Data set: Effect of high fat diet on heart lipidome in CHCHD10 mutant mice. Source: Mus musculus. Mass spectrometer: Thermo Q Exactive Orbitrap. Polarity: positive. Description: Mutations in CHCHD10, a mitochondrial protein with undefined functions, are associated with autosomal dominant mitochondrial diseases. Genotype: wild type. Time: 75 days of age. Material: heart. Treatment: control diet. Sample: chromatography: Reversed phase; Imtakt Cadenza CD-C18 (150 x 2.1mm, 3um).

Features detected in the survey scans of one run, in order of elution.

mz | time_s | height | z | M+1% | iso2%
538.3868 | 497 | 4.6e6 | 1 | 32 | 6
866.6202 | 498 | 4.2e5 | 1 | 59 | -
424.2821 | 499 | 2.2e6 | 1 | 24 | 6
510.3919 | 499 | 1.2e6 | 1 | 25 | 5
282.2790 | 499 | 7.8e5 | 1 | 20 | -
678.4703 | 499 | 4.9e5 | 1 | 36 | -
406.2926 | 499 | 3.8e5 | 1 | 22 | -
560.3685 | 499 | 3.8e5 | 1 | 34 | -
445.3992 | 499 | 3.3e5 | 1 | 27 | -
431.3840 | 500 | 5.6e6 | 1 | 27 | 4
408.3081 | 500 | 4.2e6 | 1 | 24 | 4
270.2425 | 500 | 8.4e5 | 1 | 18 | -
271.2265 | 500 | 5.5e5 | 1 | 17 | -
362.3027 | 500 | 4.2e5 | 1 | 26 | -
563.3489 | 500 | 4.0e5 | 1 | 35 | -
444.3795 | 500 | 3.9e5 | 1 | 26 | -
473.4311 | 500 | 3.4e5 | 1 | 24 | -
771.6454 | 500 | 3.3e5 | 1 | 67 | -
487.4469 | 500 | 3.0e5 | 1 | 34 | -
444.3310 | 500 | 2.8e5 | 1 | 26 | -
430.3638 | 502 | 1.0e6 | 1 | 30 | 3
806.5693 | 502 | 4.1e5 | 1 | 45 | -
266.1724 | 502 | 3.7e5 | 1 | 14 | -
418.2160 | 502 | 2.7e5 | 1 | 30 | -
902.3940 | 503 | 5.9e6 | 1 | 57 | 21
930.4254 | 503 | 3.7e6 | 1 | 62 | 20
907.3493 | 503 | 2.5e6 | 1 | 56 | 19
986.4879 | 503 | 1.6e6 | 1 | 60 | 23
972.4725 | 503 | 9.1e5 | 1 | 63 | 21
923.3234 | 503 | 8.7e5 | 1 | 56 | 23
640.4992 | 503 | 6.0e5 | 1 | 38 | -
929.4057 | 503 | 3.9e5 | - | - | -
411.1817 | 503 | 3.8e5 | 1 | 19 | -
958.4568 | 503 | 2.9e5 | 1 | 56 | 17
790.5591 | 504 | 5.3e5 | 1 | 46 | -
846.5640 | 504 | 3.7e5 | 1 | 60 | 26
564.4469 | 505 | 6.0e6 | 1 | 32 | 7
386.3257 | 508 | 1.9e6 | 1 | 20 | -
757.6481 | 508 | 5.2e5 | 1 | 43 | -
822.5947 | 508 | 3.6e5 | 1 | 53 | 12
494.4052 | 508 | 3.4e5 | 1 | 33 | -
466.3294 | 509 | 5.6e6 | 1 | 26 | 4
482.4205 | 509 | 2.9e6 | 1 | 34 | 6
456.4048 | 509 | 2.5e6 | 1 | 30 | 5
488.3112 | 509 | 1.4e6 | 1 | 24 | 4
510.2935 | 509 | 5.5e5 | 1 | 32 | -
448.2963 | 509 | 4.4e5 | 1 | 24 | -
596.4737 | 515 | 4.0e5 | 1 | 36 | -
520.4214 | 518 | 3.2e6 | 1 | 31 | 6
496.3402 | 518 | 6.2e5 | 1 | 26 | -
326.3781 | 521 | 4.0e5 | 1 | 30 | -
431.3842 | 524 | 3.4e6 | 1 | 28 | 5
444.3798 | 524 | 2.9e5 | - | - | -
408.3082 | 525 | 3.5e6 | 1 | 26 | 4
424.2822 | 525 | 1.3e6 | 1 | 28 | 9
430.3639 | 525 | 1.0e6 | 1 | 26 | -
790.5590 | 525 | 7.8e5 | 1 | 44 | 14
270.2426 | 525 | 7.8e5 | 1 | 17 | -
312.3624 | 525 | 7.1e5 | 1 | 22 | -
362.3028 | 525 | 6.4e5 | 1 | 18 | -
628.1949 | 525 | 5.8e5 | 1 | 55 | 42
271.2266 | 525 | 4.8e5 | 1 | 17 | -
266.1725 | 525 | 4.5e5 | 1 | 15 | -
771.6455 | 525 | 4.2e5 | 1 | 48 | 19
822.5632 | 525 | 4.2e5 | 1 | 51 | 18
793.6272 | 525 | 3.3e5 | 1 | 55 | -
337.1671 | 525 | 3.3e5 | 1 | 20 | 40
394.2164 | 526 | 4.9e5 | 1 | 27 | -
806.5688 | 526 | 2.9e5 | 1 | 50 | -
523.3607 | 528 | 9.6e5 | - | - | -
552.4027 | 528 | 6.8e5 | 1 | 35 | 6
518.4054 | 528 | 4.9e5 | 1 | 37 | -
552.4470 | 528 | 3.8e5 | 1 | 32 | -
814.5590 | 528 | 3.1e5 | 1 | 42 | -
968.2280 | 529 | 3.2e5 | 1 | 30 | 15
549.3766 | 529 | 3.2e5 | 1 | 32 | -
476.3949 | 530 | 1.2e6 | 1 | 27 | 5
539.3504 | 530 | 4.9e5 | 1 | 32 | -
838.5593 | 530 | 4.6e5 | - | - | -
459.3680 | 530 | 4.0e5 | 1 | 27 | -
517.3674 | 530 | 3.9e5 | 1 | 33 | -
387.3038 | 530 | 2.7e5 | 1 | 27 | -
788.5443 | 531 | 2.9e5 | 1 | 52 | -
846.5637 | 534 | 3.9e5 | 1 | 51 | -
565.3658 | 538 | 7.7e5 | 1 | 33 | 5
543.3836 | 538 | 5.5e5 | 1 | 34 | 5
413.3202 | 538 | 3.3e5 | 1 | 29 | -
786.5956 | 541 | 4.3e5 | 1 | 41 | -
355.3321 | 543 | 3.7e5 | 1 | 23 | -
432.3688 | 545 | 4.0e5 | 1 | 26 | -
309.2790 | 545 | 3.8e5 | 1 | 23 | -
334.3106 | 545 | 3.6e5 | 1 | 23 | -
552.4030 | 549 | 5.6e6 | 1 | 30 | 6
574.3847 | 549 | 4.9e5 | 1 | 28 | -
578.4186 | 549 | 3.6e5 | 1 | 39 | 7
925.5209 | 551 | 3.0e5 | 1 | 51 | 15
742.5680 | 553 | 5.6e5 | 1 | 43 | 12
511.2834 | 558 | 3.0e5 | 1 | 34 | -
393.2978 | 563 | 4.2e5 | 1 | 24 | -
698.5420 | 564 | 7.9e5 | 1 | 43 | 10
569.4359 | 570 | 5.4e5 | 1 | 42 | 9
925.5210 | 570 | 3.4e5 | 1 | 48 | 18
328.3212 | 571 | 9.1e5 | 1 | 22 | 2
368.4254 | 571 | 7.9e5 | 1 | 29 | 4
342.3733 | 576 | 1.0e6 | 1 | 25 | 3
654.5158 | 576 | 9.3e5 | 1 | 39 | 9
679.4124 | 584 | 3.1e5 | 1 | 40 | 10
653.3966 | 586 | 2.9e5 | 1 | 38 | 10
925.5212 | 589 | 6.4e5 | 1 | 49 | 15
947.5031 | 589 | 4.1e5 | 1 | 53 | 18
610.4895 | 590 | 9.2e5 | 1 | 35 | 7
566.4629 | 605 | 6.5e5 | 1 | 34 | 7
822.5636 | 609 | 1.8e6 | 1 | 49 | -
310.3102 | 609 | 1.6e6 | 1 | 21 | 2
866.5898 | 610 | 3.5e5 | 1 | 53 | -
838.5595 | 610 | 3.2e5 | 1 | 52 | -
820.5483 | 612 | 9.8e5 | 1 | 50 | -
538.4231 | 613 | 3.1e5 | 1 | 31 | -
510.4518 | 616 | 9.9e5 | 1 | 36 | 6
800.5796 | 619 | 9.7e5 | 1 | 47 | 13
702.2135 | 619 | 3.9e5 | 1 | 66 | 49
484.4360 | 620 | 1.1e6 | 1 | 31 | 5
796.5465 | 620 | 5.7e5 | 1 | 48 | -
846.5628 | 620 | 4.0e5 | 1 | 46 | -
844.5459 | 620 | 3.9e5 | 1 | 49 | -
774.5640 | 621 | 2.0e6 | 1 | 48 | 15
522.4366 | 621 | 4.7e5 | 1 | 36 | -
824.5758 | 621 | 3.2e5 | - | - | -
756.5531 | 621 | 3.0e5 | 1 | 46 | 29
848.5794 | 623 | 3.4e5 | - | - | -
818.5897 | 624 | 3.9e5 | 1 | 50 | 14
494.3606 | 629 | 5.0e5 | 1 | 32 | 6
336.3259 | 631 | 2.0e6 | 1 | 23 | 3
319.2995 | 631 | 3.5e5 | 1 | 24 | -
798.5640 | 634 | 8.5e5 | 1 | 46 | -
772.5485 | 634 | 3.7e5 | 1 | 51 | -
850.5954 | 636 | 2.9e5 | 1 | 54 | 17
284.2946 | 638 | 2.7e5 | 1 | 22 | -
796.5477 | 639 | 2.7e5 | 1 | 49 | -
354.4092 | 640 | 8.9e5 | 1 | 26 | 4
413.2660 | 640 | 4.0e5 | 1 | 27 | 4
340.3937 | 641 | 1.6e6 | 1 | 25 | 3
391.2841 | 641 | 9.0e5 | 1 | 29 | -
774.5641 | 642 | 6.1e5 | 1 | 45 | -
326.3780 | 650 | 5.3e5 | 1 | 24 | -
593.3960 | 652 | 3.3e5 | 1 | 32 | -
416.3733 | 656 | 3.2e5 | 1 | 29 | -
393.2975 | 657 | 5.9e5 | 1 | 23 | 4
606.4496 | 667 | 2.8e5 | 1 | 32 | 9
580.4337 | 672 | 8.5e5 | 1 | 37 | 8
624.4469 | 674 | 4.2e5 | 1 | 41 | 9
798.5641 | 674 | 3.8e5 | 1 | 54 | -
473.3179 | 675 | 1.5e6 | 1 | 32 | 5
574.4384 | 676 | 4.9e5 | 1 | 34 | 7
518.3759 | 676 | 3.6e5 | 1 | 32 | 6
411.3443 | 682 | 6.2e5 | 1 | 25 | 3
836.5436 | 686 | 4.2e5 | 1 | 48 | -
925.5200 | 687 | 9.7e5 | 1 | 54 | 16
947.5019 | 687 | 4.7e5 | 1 | 56 | 17
786.6002 | 702 | 3.4e5 | 1 | 51 | -
760.5842 | 707 | 5.9e5 | 1 | 47 | 13
786.6000 | 707 | 5.4e5 | 1 | 51 | -
810.5999 | 707 | 5.0e5 | 1 | 50 | 28
834.6001 | 707 | 5.0e5 | 1 | 58 | -
788.6150 | 707 | 3.3e5 | 1 | 52 | -
758.5689 | 707 | 2.8e5 | 1 | 50 | -
370.4042 | 714 | 2.5e6 | 1 | 27 | 4
776.5796 | 715 | 2.8e5 | 1 | 52 | 14
886.5588 | 715 | 2.8e5 | 1 | 57 | 20
856.5118 | 716 | 1.2e6 | 1 | 53 | 17
878.4937 | 716 | 3.6e5 | 1 | 55 | 19
606.4761 | 720 | 3.4e5 | 1 | 40 | 8
850.5948 | 726 | 7.2e5 | 1 | 54 | -
852.5537 | 727 | 4.2e5 | 1 | 58 | 20
882.5277 | 727 | 3.8e5 | 1 | 48 | 17
776.2320 | 727 | 3.3e5 | 1 | 70 | 53
802.5371 | 730 | 4.5e5 | - | - | -
848.5791 | 732 | 4.1e5 | - | - | -
788.5441 | 736 | 3.6e5 | 1 | 42 | -
337.2733 | 736 | 3.4e5 | 1 | 21 | -
793.4986 | 736 | 3.0e5 | 1 | 45 | 13
778.5366 | 742 | 3.1e5 | 1 | 52 | -
802.5945 | 743 | 6.0e5 | 1 | 54 | -
803.5408 | 743 | 2.7e5 | - | - | -
321.3147 | 747 | 5.0e6 | 1 | 24 | 3
360.3229 | 747 | 1.6e6 | 1 | 26 | -
303.3042 | 747 | 8.8e5 | 1 | 26 | -
282.2786 | 747 | 4.0e5 | 1 | 13 | -
268.2629 | 747 | 2.7e5 | - | - | -
312.3254 | 748 | 5.9e5 | 1 | 16 | -
649.6596 | 748 | 4.9e5 | - | - | -
547.5194 | 748 | 4.1e5 | - | - | -
422.2929 | 748 | 3.5e5 | 1 | 27 | -
650.6626 | 748 | 3.5e5 | - | - | -
697.6563 | 749 | 2.7e5 | - | - | -
832.5108 | 751 | 2.5e6 | 1 | 56 | 16
854.4927 | 751 | 8.8e5 | 1 | 46 | -
876.4745 | 751 | 3.7e5 | 1 | 45 | -
512.4668 | 753 | 9.3e5 | 1 | 37 | 7
612.1622 | 758 | 3.3e5 | 1 | 56 | 38
850.5345 | 759 | 1.2e6 | 1 | 49 | -
826.5944 | 760 | 1.2e6 | 1 | 53 | -
419.3148 | 760 | 6.0e5 | 1 | 29 | -
900.5585 | 762 | 7.0e5 | 1 | 57 | -
905.5136 | 762 | 5.3e5 | 1 | 48 | 18
623.5034 | 762 | 4.7e5 | 1 | 47 | 12
800.5785 | 762 | 4.4e5 | 1 | 47 | -
858.5263 | 762 | 3.1e5 | - | - | -
883.5317 | 762 | 2.9e5 | 1 | 52 | -
848.5777 | 763 | 4.4e5 | 1 | 48 | -
668.5452 | 763 | 3.1e5 | 1 | 45 | -
824.5778 | 764 | 4.4e5 | 1 | 50 | -
436.4143 | 764 | 3.8e5 | 1 | 37 | -
798.5636 | 764 | 3.6e5 | 1 | 48 | -
778.5370 | 765 | 6.4e5 | 1 | 50 | 16
790.5366 | 765 | 3.0e5 | 1 | 49 | 28
552.1962 | 766 | 2.9e5 | 1 | 48 | 30
802.5943 | 769 | 3.9e5 | 1 | 56 | -
822.5635 | 770 | 4.1e5 | 1 | 55 | -
728.5214 | 775 | 5.9e5 | 1 | 45 | 14
808.5112 | 776 | 5.1e5 | 1 | 57 | 22
612.1621 | 776 | 3.7e5 | 1 | 58 | 42
900.5500 | 781 | 1.6e6 | 1 | 50 | 16
843.5130 | 781 | 3.9e5 | 1 | 57 | 17
441.2969 | 781 | 3.3e5 | - | - | -
985.5273 | 781 | 2.8e5 | 1 | 60 | 21
914.4295 | 782 | 8.1e5 | 1 | 60 | 28
838.5586 | 782 | 6.1e5 | 1 | 49 | -
891.3529 | 782 | 5.8e5 | 1 | 61 | 20
970.4922 | 782 | 5.4e5 | 1 | 81 | 27
869.3714 | 784 | 9.5e5 | 1 | 57 | 20
907.3270 | 784 | 4.3e5 | 1 | 61 | 22
886.3978 | 784 | 3.7e5 | 1 | 61 | 19
956.4758 | 784 | 3.1e5 | 1 | 63 | -
876.5576 | 785 | 4.6e5 | 1 | 53 | -
599.5025 | 785 | 3.3e5 | 1 | 50 | 16
881.5133 | 786 | 3.7e5 | 1 | 49 | -
816.5521 | 787 | 6.8e5 | 1 | 48 | 14
702.5059 | 787 | 5.1e5 | 1 | 44 | 11
312.3255 | 790 | 2.1e6 | 1 | 22 | 2
854.5681 | 790 | 1.3e6 | 1 | 52 | 16
1169.7141 | 790 | 3.6e5 | 1 | 69 | -
754.5370 | 791 | 2.0e6 | 1 | 49 | 12
827.5379 | 792 | 5.9e5 | - | - | -
1153.7196 | 796 | 3.8e5 | 1 | 66 | 24
717.5531 | 797 | 3.0e5 | 1 | 43 | 14
786.5057 | 801 | 3.2e6 | 1 | 51 | 14
830.4685 | 801 | 3.4e5 | 1 | 55 | 13
808.4865 | 802 | 8.3e5 | 1 | 48 | 14
858.5262 | 804 | 3.2e5 | - | - | -
826.5929 | 806 | 3.7e5 | 1 | 57 | -
800.5183 | 809 | 1.8e6 | 1 | 49 | -
816.4921 | 809 | 3.2e5 | 1 | 59 | -
885.4962 | 811 | 3.9e5 | 1 | 54 | -
812.5564 | 815 | 6.5e5 | 1 | 47 | 58
819.5117 | 817 | 5.0e5 | 1 | 41 | -
802.5338 | 818 | 2.5e6 | 1 | 53 | -
608.4638 | 818 | 1.5e6 | 1 | 41 | 10
961.5265 | 818 | 7.2e5 | 1 | 59 | 30
818.5072 | 818 | 4.9e5 | - | - | -
876.5490 | 819 | 5.7e6 | 1 | 50 | -
884.5393 | 819 | 1.9e6 | 1 | 57 | 23
892.5230 | 819 | 1.3e6 | 1 | 56 | 43
944.5374 | 819 | 2.8e5 | 1 | 62 | -
887.5115 | 820 | 4.0e5 | 1 | 65 | -
842.5076 | 823 | 1.6e6 | 1 | 63 | 24
920.5835 | 823 | 5.7e5 | 1 | 51 | -
925.5402 | 823 | 4.9e5 | 1 | 46 | -
643.5284 | 823 | 3.9e5 | 1 | 42 | -
862.6046 | 823 | 3.6e5 | - | - | -
416.3726 | 823 | 2.9e5 | - | - | -
911.5110 | 824 | 1.1e6 | 1 | 50 | -
326.3409 | 824 | 6.1e5 | 1 | 26 | -
921.4828 | 824 | 3.8e5 | 1 | 72 | -
900.5573 | 825 | 3.3e6 | 1 | 61 | 29
905.5130 | 825 | 2.6e6 | 1 | 61 | 22
623.5020 | 825 | 2.5e6 | 1 | 44 | 11
883.5308 | 825 | 1.3e6 | - | - | -
599.5023 | 825 | 7.7e5 | 1 | 46 | 11
788.5424 | 825 | 7.1e5 | 1 | 51 | -
793.4976 | 825 | 5.5e5 | 1 | 44 | -
927.4942 | 826 | 9.6e5 | 1 | 48 | -
792.5514 | 826 | 5.0e5 | 1 | 58 | 20
836.5198 | 827 | 1.3e6 | 1 | 54 | 22
858.5001 | 827 | 3.5e5 | 1 | 48 | -
880.5827 | 828 | 5.2e6 | 1 | 55 | 19
675.5420 | 830 | 3.4e6 | 1 | 42 | 11
697.5237 | 830 | 5.4e5 | 1 | 38 | 7
678.5054 | 831 | 1.8e6 | 1 | 40 | 10
909.5469 | 832 | 2.7e5 | - | - | -
649.5181 | 833 | 5.5e5 | 1 | 41 | -
926.5741 | 834 | 8.6e5 | 1 | 50 | -
931.5288 | 834 | 5.7e5 | 1 | 57 | 16
814.5712 | 836 | 2.7e5 | 1 | 46 | 25
795.5132 | 838 | 9.8e5 | 1 | 45 | 11
790.5594 | 838 | 8.3e5 | 1 | 48 | -
773.5309 | 838 | 5.9e5 | 1 | 45 | 15
337.2728 | 838 | 5.6e5 | 1 | 22 | -
812.5206 | 838 | 5.1e5 | 1 | 49 | 19
494.5650 | 838 | 2.9e5 | 1 | 38 | -
339.2886 | 839 | 6.3e5 | 1 | 23 | -
817.4948 | 839 | 3.6e5 | - | - | -
450.4295 | 839 | 3.1e5 | - | - | -
763.5084 | 840 | 6.2e5 | 1 | 33 | -
784.4866 | 843 | 3.7e5 | 1 | 38 | -
726.5025 | 843 | 2.7e5 | - | - | -
705.5248 | 844 | 1.5e6 | 1 | 24 | -
850.2500 | 844 | 3.3e5 | 3 | 143 | -
729.5223 | 844 | 2.8e5 | - | - | -
937.5276 | 845 | 5.9e6 | 1 | 56 | 20
723.5379 | 845 | 2.1e6 | 1 | 41 | -
910.5062 | 845 | 1.1e6 | - | - | -
888.6214 | 845 | 9.5e5 | 1 | 60 | -
776.5182 | 845 | 8.0e5 | - | - | -
434.7603 | 845 | 5.5e5 | - | - | -
989.5357 | 845 | 4.7e5 | - | - | -
739.5132 | 845 | 4.0e5 | - | - | -
920.5382 | 846 | 2.6e6 | - | - | -
808.5113 | 846 | 2.3e6 | 1 | 73 | 20
953.5010 | 846 | 1.6e6 | - | - | -
986.6772 | 846 | 7.2e5 | - | - | -
841.5539 | 849 | 1.9e6 | 2 | 127 | -
850.5394 | 849 | 1.1e6 | - | - | -
915.5268 | 849 | 8.7e5 | - | - | -
728.5222 | 849 | 8.5e5 | - | - | -
371.3152 | 850 | 3.7e6 | - | - | -
921.5432 | 851 | 1.6e6 | - | - | -
932.4945 | 851 | 1.3e6 | - | - | -
853.0528 | 852 | 3.9e6 | - | - | -
849.5426 | 852 | 2.2e6 | 2 | 107 | -
768.5533 | 853 | 1.2e6 | - | - | -
834.5262 | 854 | 5.7e6 | 1 | 44 | -
985.6750 | 854 | 1.3e6 | - | - | -
842.5637 | 854 | 1.1e6 | - | - | -
871.5251 | 856 | 1.6e6 | - | - | -
826.5900 | 856 | 8.3e5 | - | - | -
830.4159 | 858 | 1.3e6 | - | - | -
914.5215 | 858 | 9.3e5 | - | - | -
736.4910 | 859 | 2.3e6 | - | - | -
705.5505 | 859 | 5.7e5 | - | - | -
372.3182 | 861 | 1.0e6 | - | - | -
874.6041 | 861 | 8.9e5 | 1 | 57 | -
889.6206 | 863 | 7.0e5 | - | - | -
857.5145 | 863 | 4.7e5 | - | - | -
897.4862 | 864 | 1.3e6 | 1 | 54 | -
810.5939 | 864 | 6.7e5 | - | - | -
450.4294 | 864 | 3.3e5 | - | - | -
802.5346 | 865 | 4.3e6 | 1 | 47 | -
818.5085 | 865 | 1.2e6 | 1 | 52 | -
784.5660 | 865 | 4.4e5 | - | - | -
575.5024 | 865 | 3.3e5 | - | - | -
903.4936 | 866 | 1.0e6 | 1 | 78 | -
623.5023 | 866 | 6.9e5 | 1 | 37 | -
781.6292 | 866 | 3.1e5 | - | - | -
738.5062 | 867 | 1.2e6 | 1 | 51 | 18
834.4988 | 867 | 9.4e5 | 1 | 42 | -
817.4951 | 867 | 5.1e5 | - | - | -
509.5029 | 867 | 3.9e5 | - | - | -
464.4454 | 868 | 1.5e6 | 1 | 33 | -
624.4824 | 868 | 3.9e5 | - | - | -
945.4833 | 868 | 3.8e5 | - | - | -
850.4761 | 868 | 3.1e5 | - | - | -
737.5782 | 868 | 2.9e5 | - | - | -
739.3729 | 868 | 2.7e5 | - | - | -
770.5108 | 870 | 9.9e5 | 1 | 56 | -
802.5936 | 870 | 3.7e5 | - | - | -
727.5741 | 870 | 3.3e5 | - | - | -
728.5214 | 870 | 2.9e5 | - | - | -
820.5829 | 871 | 1.8e6 | 1 | 54 | 14
798.5633 | 871 | 4.3e5 | - | - | -
348.0695 | 871 | 3.3e5 | - | - | -
930.6045 | 872 | 1.1e6 | 1 | 54 | 16
840.5745 | 872 | 6.7e5 | 1 | 45 | -
447.3456 | 872 | 4.5e5 | - | - | -
848.5794 | 872 | 3.7e5 | - | - | -
991.4820 | 872 | 3.5e5 | - | - | -
724.5436 | 872 | 2.8e5 | - | - | -
941.4673 | 872 | 2.7e5 | 1 | 42 | 56
946.4846 | 872 | 2.7e5 | - | - | -
784.4867 | 873 | 5.9e6 | 1 | 52 | 16
906.5986 | 873 | 3.2e6 | 1 | 61 | 21
923.5005 | 873 | 2.0e6 | 1 | 53 | 19
929.5101 | 873 | 1.7e6 | 1 | 57 | 19
742.5375 | 873 | 4.6e5 | 1 | 64 | -
338.3408 | 873 | 4.4e5 | - | - | -
339.2886 | 873 | 4.2e5 | 1 | 35 | -
826.5344 | 874 | 3.2e6 | 1 | 58 | -
800.4608 | 874 | 1.5e6 | 1 | 49 | 19
842.5060 | 874 | 8.4e5 | 1 | 55 | -
621.4873 | 874 | 5.8e5 | 1 | 45 | -
536.1646 | 874 | 2.7e5 | - | - | -
752.5188 | 875 | 3.4e6 | 1 | 45 | -
768.4929 | 877 | 7.6e5 | 1 | 52 | -
928.5886 | 877 | 6.1e5 | 1 | 72 | -
807.4730 | 877 | 4.1e5 | - | - | -
837.4961 | 877 | 3.6e5 | 1 | 59 | -
918.5376 | 877 | 2.9e5 | 1 | 85 | -
834.6004 | 878 | 2.1e6 | 1 | 56 | 15
838.5351 | 879 | 5.6e5 | - | - | -
430.3754 | 880 | 6.9e5 | - | - | -
